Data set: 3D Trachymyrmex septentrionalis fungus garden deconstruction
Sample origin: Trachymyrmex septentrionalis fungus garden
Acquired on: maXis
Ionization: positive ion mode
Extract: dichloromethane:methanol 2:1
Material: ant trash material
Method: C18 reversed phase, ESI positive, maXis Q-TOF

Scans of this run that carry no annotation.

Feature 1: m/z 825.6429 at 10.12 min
825.642 <100>, 310.281 <3>, 309.281 <2>, 222.058 <2>, 109.104 <1>, 823.623 <1>
311.278 <1>, 822.616 <1>, 399.274 <1>, 821.648 <1>, 150.140 <1>, 501.405 <1>
543.382 <1>, 540.422 <1>

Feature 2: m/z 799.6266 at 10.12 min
799.627 <100>, 309.280 <6>, 284.267 <5>, 797.568 <3>, 796.570 <3>, 796.609 <2>
730.552 <2>, 216.132 <2>, 173.126 <2>, 516.332 <2>, 489.402 <2>, 795.604 <2>
184.073 <2>, 515.343 <2>

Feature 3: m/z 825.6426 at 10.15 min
825.643 <100>, 309.280 <2>, 310.278 <2>, 222.053 <1>, 300.172 <1>, 275.273 <1>
501.475 <1>, 755.598 <1>, 562.512 <1>, 797.558 <1>, 823.645 <1>, 435.401 <1>
247.125 <1>, 756.605 <1>

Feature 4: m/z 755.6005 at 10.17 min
755.600 <100>, 283.263 <1>, 685.434 <1>, 284.266 <1>, 686.438 <1>, 184.072 <1>

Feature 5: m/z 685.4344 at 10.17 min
685.435 <100>

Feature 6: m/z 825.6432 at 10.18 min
825.640 <100>, 166.098 <84>, 165.112 <42>, 686.438 <25>, 162.100 <16>, 164.124 <12>
167.102 <11>, 685.439 <9>, 124.090 <8>, 164.096 <8>, 166.075 <7>, 163.096 <7>
161.078 <6>, 99.065 <6>

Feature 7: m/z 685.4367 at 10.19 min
685.436 <100>

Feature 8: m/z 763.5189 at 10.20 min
101.074 <100>, 102.129 <29>, 97.077 <10>, 98.070 <7>, 164.010 <7>, 551.325 <6>
621.486 <6>

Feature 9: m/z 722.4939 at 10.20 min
685.437 <100>, 495.266 <56>, 551.328 <54>, 607.390 <34>, 552.328 <19>, 496.269 <17>
608.395 <15>, 663.455 <14>, 439.204 <11>, 664.461 <7>, 553.335 <5>

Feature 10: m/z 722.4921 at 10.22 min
685.438 <100>, 495.266 <52>, 551.329 <49>, 607.391 <33>, 663.459 <20>, 552.334 <16>
496.272 <16>, 439.205 <12>, 608.393 <12>, 664.456 <7>, 686.451 <6>

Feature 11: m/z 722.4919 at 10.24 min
685.436 <100>, 551.327 <48>, 495.266 <47>, 607.388 <41>, 663.456 <17>, 608.393 <15>
496.269 <15>, 552.331 <14>, 664.452 <8>, 439.203 <6>, 609.396 <4>

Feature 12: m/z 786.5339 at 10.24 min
124.088 <100>, 551.331 <43>, 495.264 <29>, 607.389 <29>, 123.092 <22>, 608.393 <19>
663.456 <16>, 125.087 <15>, 552.322 <11>, 496.272 <9>, 439.202 <8>, 664.455 <7>
122.097 <4>

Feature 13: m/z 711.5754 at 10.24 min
711.576 <100>, 551.331 <13>, 495.266 <11>, 607.388 <10>, 552.332 <7>, 663.459 <6>
496.270 <6>, 608.396 <6>, 664.460 <4>, 439.202 <3>, 609.401 <3>, 553.336 <2>
665.459 <1>, 497.263 <1>

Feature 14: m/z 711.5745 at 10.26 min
711.575 <100>, 551.328 <20>, 607.391 <17>, 495.265 <16>, 552.331 <11>, 608.395 <10>
663.453 <10>, 496.269 <8>, 664.457 <7>, 439.204 <5>, 609.401 <2>, 553.336 <2>
665.466 <1>, 497.270 <1>

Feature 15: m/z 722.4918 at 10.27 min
685.435 <100>, 495.264 <35>, 551.326 <34>, 607.391 <24>, 552.330 <12>, 496.267 <11>
663.455 <11>, 608.391 <10>, 439.201 <7>, 664.457 <5>

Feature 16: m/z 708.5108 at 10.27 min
551.325 <100>, 495.264 <84>, 607.387 <71>, 663.450 <41>, 552.330 <33>, 608.393 <30>
283.262 <25>, 496.266 <25>, 664.454 <19>, 439.201 <16>, 609.398 <8>, 553.332 <6>
665.455 <5>, 497.272 <5>

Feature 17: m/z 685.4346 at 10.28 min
685.435 <100>

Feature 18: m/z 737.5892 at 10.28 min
737.588 <100>, 599.502 <1>, 309.278 <1>, 310.283 <1>

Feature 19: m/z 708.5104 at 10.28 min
495.265 <100>, 551.327 <85>, 607.390 <70>, 663.453 <36>, 552.332 <33>, 608.395 <32>
496.269 <29>, 664.456 <21>, 439.203 <19>, 609.395 <11>, 283.262 <9>, 553.335 <6>
440.211 <5>, 497.274 <5>

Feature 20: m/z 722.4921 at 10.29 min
685.434 <100>, 551.328 <46>, 495.264 <46>, 607.391 <34>, 552.328 <17>, 663.456 <17>
496.270 <15>, 608.396 <12>, 439.202 <11>, 664.456 <8>, 686.434 <5>

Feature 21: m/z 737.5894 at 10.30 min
737.588 <100>, 599.501 <2>, 310.281 <2>, 600.503 <1>

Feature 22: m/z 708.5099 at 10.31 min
551.326 <100>, 495.263 <88>, 607.392 <73>, 663.454 <35>, 552.329 <34>, 608.397 <33>
496.267 <30>, 439.206 <15>, 664.456 <15>, 440.211 <9>, 497.271 <7>, 553.334 <6>
609.402 <5>, 283.260 <4>

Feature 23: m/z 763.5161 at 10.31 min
101.072 <100>, 164.008 <42>, 621.482 <28>, 599.501 <16>, 719.459 <14>, 763.518 <14>
98.074 <13>, 622.487 <13>, 120.967 <11>, 102.075 <9>, 439.222 <7>, 102.133 <5>
161.134 <5>, 458.227 <5>

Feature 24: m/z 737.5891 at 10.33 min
737.589 <100>, 599.506 <14>, 600.509 <8>, 164.007 <6>, 263.237 <4>, 459.198 <4>
337.259 <3>, 153.133 <3>, 310.273 <3>, 735.462 <3>, 639.513 <3>, 181.158 <3>
235.139 <2>, 133.100 <2>

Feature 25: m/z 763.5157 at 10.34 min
101.073 <100>, 164.009 <84>, 621.482 <52>, 599.505 <28>, 120.962 <25>, 719.454 <24>
763.520 <21>, 439.228 <18>, 102.078 <17>, 622.499 <16>, 623.498 <9>, 720.464 <9>
600.503 <8>, 264.243 <8>

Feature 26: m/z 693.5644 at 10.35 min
693.562 <100>, 693.399 <1>

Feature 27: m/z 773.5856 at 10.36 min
773.587 <100>, 219.174 <68>, 220.178 <16>, 163.114 <6>, 110.072 <5>, 109.078 <3>
551.334 <3>

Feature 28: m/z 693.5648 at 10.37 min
693.564 <100>

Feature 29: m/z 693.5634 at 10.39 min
693.564 <100>

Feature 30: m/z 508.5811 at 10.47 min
508.579 <100>, 356.389 <41>, 357.394 <8>, 284.328 <8>, 338.374 <3>, 272.291 <2>
256.292 <2>

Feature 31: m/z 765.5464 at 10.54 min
765.543 <100>, 164.009 <44>, 101.076 <31>, 621.483 <20>, 120.968 <19>, 719.466 <18>
622.483 <12>, 599.497 <11>, 600.525 <11>, 355.236 <11>, 146.001 <7>, 101.059 <7>
353.390 <7>, 137.098 <7>

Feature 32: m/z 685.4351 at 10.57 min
685.435 <100>, 615.495 <56>, 616.497 <33>, 617.502 <14>, 505.338 <6>, 359.251 <6>
313.276 <4>, 682.575 <4>, 283.257 <4>, 237.218 <4>, 337.288 <3>, 182.103 <3>
303.232 <3>, 683.594 <3>

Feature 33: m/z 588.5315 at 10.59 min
588.530 <100>, 284.327 <9>, 586.505 <6>, 355.667 <5>, 107.095 <4>, 123.116 <4>
547.396 <4>, 173.130 <4>, 147.080 <4>, 558.020 <4>, 573.549 <4>, 375.302 <3>
249.165 <3>, 393.344 <3>

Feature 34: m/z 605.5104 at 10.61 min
605.511 <100>, 354.370 <1>, 437.329 <1>, 603.564 <1>, 603.503 <1>, 296.336 <1>
563.437 <1>, 284.327 <1>, 324.332 <1>

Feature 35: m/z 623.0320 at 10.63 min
540.006 <100>, 623.038 <91>, 620.705 <63>, 477.986 <47>, 393.971 <34>, 455.985 <30>
558.015 <30>, 415.972 <25>, 476.000 <24>, 351.961 <20>, 541.002 <15>, 353.951 <13>
413.973 <13>, 331.954 <13>

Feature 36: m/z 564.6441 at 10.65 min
564.641 <100>, 310.311 <6>, 282.271 <5>, 109.103 <3>, 328.353 <3>, 226.217 <3>
561.390 <3>, 110.076 <2>, 562.595 <2>, 100.079 <2>, 561.494 <2>, 298.321 <2>
341.394 <2>, 327.353 <2>

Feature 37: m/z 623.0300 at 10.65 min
540.002 <100>, 623.031 <94>, 477.989 <57>, 558.017 <37>, 393.966 <31>, 455.985 <30>
475.999 <22>, 620.703 <18>, 413.975 <15>, 351.961 <14>, 331.947 <13>, 289.947 <10>
300.318 <10>, 329.955 <10>

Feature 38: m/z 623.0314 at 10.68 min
623.035 <100>, 540.007 <98>, 477.990 <46>, 558.016 <38>, 455.986 <37>, 620.707 <34>
475.992 <25>, 331.954 <21>, 415.972 <21>, 393.967 <20>, 413.979 <16>, 300.330 <12>
478.999 <9>, 351.960 <9>

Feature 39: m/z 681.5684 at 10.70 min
681.561 <100>, 131.081 <8>, 551.331 <8>, 356.387 <7>, 195.103 <6>, 267.122 <5>
137.059 <5>, 272.287 <5>, 663.451 <5>, 125.136 <5>, 446.303 <5>, 679.378 <5>
167.043 <5>, 260.212 <4>

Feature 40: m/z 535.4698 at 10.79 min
535.466 <100>, 282.277 <39>, 300.324 <25>, 426.798 <8>, 284.317 <7>, 283.283 <7>
301.328 <6>, 533.483 <5>, 275.796 <5>, 339.172 <5>, 309.095 <5>, 354.817 <4>
219.094 <4>, 253.266 <4>

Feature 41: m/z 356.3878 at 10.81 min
354.409 <100>, 356.387 <16>, 310.344 <10>, 244.263 <8>, 338.384 <4>

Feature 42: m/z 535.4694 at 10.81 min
535.467 <100>, 300.327 <35>, 282.275 <16>, 281.296 <8>, 267.266 <6>, 285.341 <5>
119.082 <5>, 284.329 <5>, 95.091 <5>, 158.157 <5>, 352.839 <4>, 255.040 <4>
479.450 <4>, 307.108 <4>

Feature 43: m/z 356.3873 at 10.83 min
354.410 <100>, 356.387 <15>, 310.346 <13>, 338.382 <7>, 272.287 <5>

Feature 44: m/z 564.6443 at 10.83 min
564.642 <100>, 561.485 <17>, 562.492 <13>, 352.354 <4>, 328.358 <4>, 561.362 <4>
283.281 <4>, 193.159 <3>, 561.411 <2>, 236.149 <2>, 310.308 <2>, 312.332 <2>
445.356 <2>, 562.395 <2>

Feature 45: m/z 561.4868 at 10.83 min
561.483 <100>, 559.517 <24>, 282.276 <13>, 559.381 <8>, 340.401 <7>, 229.197 <5>
559.451 <5>, 353.237 <5>, 543.521 <5>, 153.163 <5>, 393.190 <5>, 521.373 <5>

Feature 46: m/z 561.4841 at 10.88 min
561.487 <100>, 559.520 <59>, 282.275 <20>, 123.124 <18>, 137.061 <16>, 126.061 <15>
109.103 <14>, 312.352 <14>, 284.336 <13>, 176.069 <12>, 194.135 <12>, 296.296 <12>
223.145 <11>, 410.404 <11>

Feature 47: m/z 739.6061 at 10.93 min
739.610 <100>, 461.204 <9>, 599.505 <7>, 601.513 <4>, 124.922 <4>, 459.190 <3>
737.512 <3>, 244.260 <3>, 737.628 <3>, 138.097 <3>, 677.059 <2>, 159.115 <2>
600.496 <2>, 272.185 <2>

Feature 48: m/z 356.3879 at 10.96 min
300.325 <100>, 301.329 <19>, 282.314 <11>, 354.409 <11>

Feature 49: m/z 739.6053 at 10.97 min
739.601 <100>, 599.504 <6>, 164.012 <4>, 163.148 <3>, 435.299 <3>, 123.122 <3>
204.179 <3>, 97.097 <3>, 128.077 <3>, 172.071 <3>, 356.390 <3>, 96.090 <3>
165.086 <2>, 282.274 <2>

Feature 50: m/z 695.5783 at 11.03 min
695.577 <100>, 109.101 <4>, 118.987 <3>, 120.961 <2>, 205.097 <2>, 575.487 <2>
155.060 <2>, 397.440 <2>, 599.501 <2>, 693.399 <2>, 131.080 <2>, 693.578 <2>
293.140 <2>, 497.047 <2>

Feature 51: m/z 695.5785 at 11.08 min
695.579 <100>, 123.120 <2>, 152.112 <2>, 131.085 <2>, 527.390 <2>, 193.045 <1>
289.146 <1>, 575.517 <1>, 693.465 <1>, 349.137 <1>, 450.275 <1>, 109.103 <1>
164.148 <1>, 313.298 <1>

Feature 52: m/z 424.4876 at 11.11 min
424.484 <100>, 422.468 <11>, 300.332 <10>, 256.298 <10>, 272.289 <7>, 137.055 <6>
114.117 <5>, 310.347 <5>, 242.249 <5>, 312.371 <5>, 257.318 <5>, 265.102 <5>
286.197 <5>, 338.401 <5>

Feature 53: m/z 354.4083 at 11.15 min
354.407 <100>, 300.324 <12>, 279.157 <4>, 310.341 <4>, 219.030 <4>, 296.326 <3>

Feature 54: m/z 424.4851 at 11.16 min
424.486 <100>, 256.297 <17>, 284.323 <10>, 300.326 <9>, 272.294 <8>, 217.034 <6>
199.147 <6>, 106.989 <6>, 100.076 <6>, 253.112 <6>, 230.214 <5>, 257.110 <5>
340.393 <5>, 382.342 <5>

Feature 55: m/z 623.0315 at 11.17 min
623.031 <100>, 540.004 <98>, 620.704 <54>, 477.989 <39>, 415.971 <33>, 558.014 <30>
475.991 <22>, 393.961 <15>, 331.951 <15>, 413.971 <15>, 455.992 <13>, 285.947 <12>
541.008 <11>, 351.951 <11>

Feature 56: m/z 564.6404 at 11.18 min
564.642 <100>, 328.355 <9>, 282.272 <4>, 282.309 <4>, 299.301 <4>, 244.264 <4>
309.330 <3>, 561.390 <3>, 311.301 <3>, 329.358 <3>, 410.225 <3>, 562.490 <3>
561.435 <3>, 523.080 <3>

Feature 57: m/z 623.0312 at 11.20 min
623.033 <100>, 540.009 <90>, 477.989 <46>, 558.012 <43>, 620.706 <43>, 413.982 <28>
455.982 <24>, 475.992 <23>, 541.012 <19>, 290.925 <18>, 300.325 <16>, 393.975 <16>
415.979 <15>, 125.997 <12>

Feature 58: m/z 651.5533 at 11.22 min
651.556 <100>, 648.736 <3>, 649.736 <3>, 648.399 <2>, 484.373 <2>, 402.310 <2>
198.223 <2>, 151.992 <2>, 436.022 <2>, 606.845 <2>, 333.916 <1>, 284.329 <1>
328.350 <1>, 634.626 <1>

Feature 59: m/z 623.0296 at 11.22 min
623.032 <100>, 540.004 <93>, 477.991 <57>, 475.993 <48>, 558.015 <29>, 620.705 <27>
393.964 <20>, 413.981 <17>, 455.982 <17>, 331.954 <16>, 415.975 <14>, 300.322 <14>
290.925 <13>, 541.013 <11>

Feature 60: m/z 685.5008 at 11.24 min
617.513 <100>, 618.517 <35>, 335.255 <15>, 619.511 <10>, 683.619 <8>, 209.114 <7>
140.106 <7>, 509.596 <6>, 201.031 <6>, 299.271 <5>, 488.125 <5>, 515.412 <5>
188.100 <5>, 311.293 <5>
